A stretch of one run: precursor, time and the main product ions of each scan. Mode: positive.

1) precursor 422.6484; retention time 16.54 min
134.1397 = 36
148.1340 = 13
195.1201 = 4
296.2258 = 6
322.1961 = 7
336.2735 = 100
337.2424 = 42
338.2964 = 7
350.2321 = 10
351.2753 = 7

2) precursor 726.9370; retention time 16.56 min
561.3519 = 7
663.3389 = 7
681.4142 = 100
682.4027 = 41
701.4700 = 6
721.4523 = 10
721.7531 = 9
722.1528 = 7
724.4444 = 13
724.6929 = 15

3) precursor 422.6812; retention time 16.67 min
134.1334 = 11
148.1129 = 12
149.1126 = 3
322.2302 = 7
323.2600 = 3
336.2579 = 100
337.2359 = 30
338.2688 = 6
350.2603 = 11
351.2371 = 8

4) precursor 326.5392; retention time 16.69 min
184.2387 = 4
186.2018 = 100

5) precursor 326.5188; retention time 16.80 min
136.9602 = 2
184.1948 = 11
186.2160 = 100
285.2093 = 3

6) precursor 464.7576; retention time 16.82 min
210.1205 = 22
222.1375 = 11
239.0902 = 56
254.2696 = 23
337.1309 = 11
421.3195 = 18
445.3238 = 13
446.3914 = 100
447.3522 = 37
448.3954 = 19

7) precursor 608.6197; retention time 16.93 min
258.2975 = 25
355.0709 = 100
398.0862 = 26
400.8832 = 33
551.2496 = 52
580.2505 = 27
589.2939 = 25
590.4660 = 59
591.5155 = 46
592.3736 = 29

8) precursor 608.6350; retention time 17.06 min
340.3762 = 29
341.3953 = 42
354.3183 = 28
355.0461 = 100
551.3035 = 58
563.3184 = 27
589.3595 = 78
590.4793 = 95
591.4738 = 54
606.5303 = 45

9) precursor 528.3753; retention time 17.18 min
246.1771 = 42
250.2212 = 15
270.3342 = 17
278.2285 = 100
279.1510 = 15
283.2064 = 14
327.1352 = 25
468.4530 = 19
496.5408 = 11
510.4451 = 11

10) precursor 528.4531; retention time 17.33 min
246.1906 = 38
250.2082 = 11
270.3125 = 8
278.2319 = 100
279.2401 = 15
283.2356 = 10
327.1559 = 9
468.4668 = 19
496.4496 = 16
510.4565 = 8

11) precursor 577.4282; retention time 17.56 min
265.2458 = 55
266.2686 = 24
319.1824 = 25
366.7752 = 19
484.8342 = 18
531.2090 = 44
554.2745 = 22
558.4187 = 19
559.3014 = 24
575.3569 = 100

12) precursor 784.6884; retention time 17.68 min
565.5542 = 44
577.4531 = 50
578.4637 = 67
733.5849 = 39
738.0196 = 52
761.0997 = 39
766.7690 = 100
767.8337 = 59
780.8343 = 40
782.9631 = 51

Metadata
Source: Fungi
Acquired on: amaZon X
Preparation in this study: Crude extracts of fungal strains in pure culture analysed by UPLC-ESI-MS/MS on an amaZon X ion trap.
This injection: material: crude extract of pure fungal culture; setting: root endosphere isolate; method: UPLC-ESI-MS/MS, amaZon X
Project: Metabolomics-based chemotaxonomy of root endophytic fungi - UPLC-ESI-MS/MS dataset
